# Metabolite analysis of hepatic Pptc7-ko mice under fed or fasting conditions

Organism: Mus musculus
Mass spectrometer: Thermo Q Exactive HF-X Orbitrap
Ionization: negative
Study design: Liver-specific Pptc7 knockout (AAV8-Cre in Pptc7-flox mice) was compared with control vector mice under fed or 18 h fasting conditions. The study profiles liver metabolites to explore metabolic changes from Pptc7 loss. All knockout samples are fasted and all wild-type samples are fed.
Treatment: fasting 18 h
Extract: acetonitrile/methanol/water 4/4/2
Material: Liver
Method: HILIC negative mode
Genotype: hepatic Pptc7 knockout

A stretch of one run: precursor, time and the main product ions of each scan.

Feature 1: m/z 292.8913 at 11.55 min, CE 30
232.9243|21
274.8808|100
292.8914|24

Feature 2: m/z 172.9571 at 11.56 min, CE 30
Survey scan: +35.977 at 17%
154.9465|100
172.9571|14

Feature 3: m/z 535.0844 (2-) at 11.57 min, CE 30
78.9580|100
96.9686|5
128.0343|16
134.0462|6
143.0453|18
158.9245|7
169.0610|4
179.0455|7
210.0879|8
254.0779|5
272.0887|6
272.9572|6
328.0450|6
339.0781|6
371.0500|11
389.0607|7
408.0115|37
419.0450|5
426.0220|18
451.0169|11
469.0272|4
644.1467|13
718.1136|12
798.0798|5
991.2100|6

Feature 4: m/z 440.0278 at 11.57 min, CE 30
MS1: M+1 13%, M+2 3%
78.9580|100
150.0412|4
404.0067|7
422.0174|51

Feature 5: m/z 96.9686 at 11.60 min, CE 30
78.9580|100
96.9686|25

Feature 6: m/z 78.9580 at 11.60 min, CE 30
78.9580|100

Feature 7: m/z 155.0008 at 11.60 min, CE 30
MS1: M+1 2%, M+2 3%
59.0127|100
78.9580|8

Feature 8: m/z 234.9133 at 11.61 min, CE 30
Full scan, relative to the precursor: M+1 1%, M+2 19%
78.9579|19
216.9023|17
234.9131|100

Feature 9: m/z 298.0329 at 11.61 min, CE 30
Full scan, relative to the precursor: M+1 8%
78.9580|100
96.9686|34
124.0064|4
201.8467|4
210.8124|5
272.7459|8

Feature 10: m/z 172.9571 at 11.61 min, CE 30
154.9465|100
172.9572|13

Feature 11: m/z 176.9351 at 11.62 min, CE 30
78.9580|100
158.9246|27
176.9353|46

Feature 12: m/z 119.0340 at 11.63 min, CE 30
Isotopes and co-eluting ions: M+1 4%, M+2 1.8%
54.9640|63
59.0128|100
79.0143|59
82.0939|63

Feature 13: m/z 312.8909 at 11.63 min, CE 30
78.9579|9
276.8695|39
294.8801|100

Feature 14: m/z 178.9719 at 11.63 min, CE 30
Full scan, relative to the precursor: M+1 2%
78.9580|15
96.9686|100

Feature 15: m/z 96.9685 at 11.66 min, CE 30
78.9580|100
96.9686|24

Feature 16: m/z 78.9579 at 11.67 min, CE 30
78.9126|1
78.9580|100
79.0047|1

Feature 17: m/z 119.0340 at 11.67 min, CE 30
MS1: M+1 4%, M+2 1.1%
51.9085|92
77.4951|85
89.5938|89
105.3440|100
107.2752|96
115.0294|91

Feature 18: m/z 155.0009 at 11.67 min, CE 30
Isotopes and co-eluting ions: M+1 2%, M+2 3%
59.0128|100

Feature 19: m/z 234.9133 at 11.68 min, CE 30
78.9580|20
216.9025|17
234.9133|100

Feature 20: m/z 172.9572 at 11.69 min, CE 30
154.9465|100
172.9572|14

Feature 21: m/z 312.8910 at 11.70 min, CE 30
78.9579|9
276.8695|38
294.8801|100

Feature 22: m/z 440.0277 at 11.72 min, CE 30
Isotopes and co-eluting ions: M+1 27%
78.9580|100
96.9684|7
128.0343|4
134.0461|4
143.0451|5
150.0413|76
158.9245|75
272.9569|6
344.0399|42
362.0503|4
424.0060|20

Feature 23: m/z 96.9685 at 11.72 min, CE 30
78.9580|100
96.9686|24

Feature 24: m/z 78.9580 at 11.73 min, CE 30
78.9126|1
78.9580|100

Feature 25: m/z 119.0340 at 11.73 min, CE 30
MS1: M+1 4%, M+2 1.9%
59.0127|100
71.0182|52
99.8780|49

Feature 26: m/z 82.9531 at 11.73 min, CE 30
66.9581|4
82.9531|100

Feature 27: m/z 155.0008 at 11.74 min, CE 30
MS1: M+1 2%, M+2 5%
59.0128|100

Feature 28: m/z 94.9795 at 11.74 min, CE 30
76.9690|100
94.9796|34

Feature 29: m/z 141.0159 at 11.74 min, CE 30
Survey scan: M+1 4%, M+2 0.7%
59.0127|100
69.9595|5
110.9649|5

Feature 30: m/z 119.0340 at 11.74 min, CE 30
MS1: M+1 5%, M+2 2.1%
51.1324|87
52.2485|76
57.1165|78
62.1125|82
63.1140|78
67.8841|83
72.5081|87
88.8176|83
94.8535|77
95.6888|87
99.1459|100
109.2252|86

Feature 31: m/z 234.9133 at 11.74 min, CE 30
78.9580|20
216.9025|17
234.9133|100

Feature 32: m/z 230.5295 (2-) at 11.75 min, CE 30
71.0127|6
78.9580|100
96.9686|5
115.0026|16
134.0462|13
172.5235|20
206.0678|44
208.5343|8
230.5293|5
266.0893|9
346.0556|7
382.1003|11

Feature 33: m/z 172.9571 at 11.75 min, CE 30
154.9465|100
172.9572|14

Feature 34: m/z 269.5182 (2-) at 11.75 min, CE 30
78.9580|100
115.0027|12
134.0462|12
206.0678|16
326.0567|4
398.0773|5
424.0567|5
442.0670|23

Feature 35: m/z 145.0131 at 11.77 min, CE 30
58.8893|41
79.0850|56
83.0493|61
101.0596|65
101.0709|100
102.9419|48
121.1066|48
128.0342|52

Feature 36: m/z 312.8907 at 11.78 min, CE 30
78.9579|9
276.8690|36
294.8801|100

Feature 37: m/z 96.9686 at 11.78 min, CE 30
78.9579|100
96.9686|24

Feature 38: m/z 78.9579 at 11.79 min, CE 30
78.9127|1
78.9178|1
78.9581|100
79.0019|1
79.0049|1

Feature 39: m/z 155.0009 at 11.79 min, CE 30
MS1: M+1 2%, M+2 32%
59.0127|100

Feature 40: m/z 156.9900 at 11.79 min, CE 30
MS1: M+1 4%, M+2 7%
59.0127|100

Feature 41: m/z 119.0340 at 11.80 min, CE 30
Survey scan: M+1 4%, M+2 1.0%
53.5595|59
55.2160|51
59.0128|100
66.8781|50
68.1719|58
84.5824|52

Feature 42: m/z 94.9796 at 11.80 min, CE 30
76.9689|100
94.9795|30

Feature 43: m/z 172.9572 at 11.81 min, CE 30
154.9465|100
172.9572|14

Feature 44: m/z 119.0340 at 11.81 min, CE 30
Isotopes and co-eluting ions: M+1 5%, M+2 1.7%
55.6943|87
62.8772|83
68.6839|95
70.3064|98
75.7869|92
78.1138|95
78.5309|89
82.4891|95
83.4149|100
85.3887|96
103.9734|94

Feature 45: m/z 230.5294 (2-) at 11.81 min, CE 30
71.0127|5
78.9580|100
96.9687|4
115.0027|14
134.0463|14
172.5235|19
206.0679|44
208.5344|6
230.5294|4
266.0896|8
346.0556|6
382.1005|11

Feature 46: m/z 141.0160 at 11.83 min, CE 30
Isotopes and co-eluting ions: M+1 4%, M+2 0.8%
50.8978|7
59.0127|100
74.9223|6
127.1106|6

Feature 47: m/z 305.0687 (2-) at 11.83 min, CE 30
74.0236|23
86.0237|7
99.0553|9
105.9958|6
128.0343|77
143.0453|100
145.0610|5
146.0449|10
153.0660|7
160.0065|9
166.0977|4
167.0454|7
169.0609|7
175.0174|8
179.0454|29
185.0560|5
197.0562|10
210.0878|31
254.0779|32
272.0886|55

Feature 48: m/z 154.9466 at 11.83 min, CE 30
59.0127|100
154.9464|31

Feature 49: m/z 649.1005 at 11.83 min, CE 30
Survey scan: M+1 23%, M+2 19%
128.0342|5
235.0124|6
252.0389|29
266.0547|6
310.0446|34
342.0165|100
344.0321|86
376.0048|4

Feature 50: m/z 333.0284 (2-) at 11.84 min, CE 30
74.0236|6
100.0030|7
105.9958|9
128.0343|71
143.0453|15
153.0661|4
160.0065|5
169.0610|6
175.0175|16
179.0455|10
184.9317|7
188.9631|9
197.0563|5
198.9653|5
216.9691|19
232.9533|100
258.9689|4
264.9255|25
304.0607|12
361.9958|6

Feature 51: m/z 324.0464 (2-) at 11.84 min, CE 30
74.0237|18
86.0238|6
99.0554|8
105.9957|6
128.0343|71
143.0453|76
146.0451|7
153.0660|9
160.0065|18
167.0453|6
175.0173|7
179.0455|28
183.0170|21
197.0561|8
209.0327|7
210.0877|22
235.0121|16
241.0054|6
252.0389|94
254.0779|17
264.0391|8
266.0545|11
272.0888|16
304.0606|6
306.0762|8
310.0449|33
342.0164|100
344.0320|34
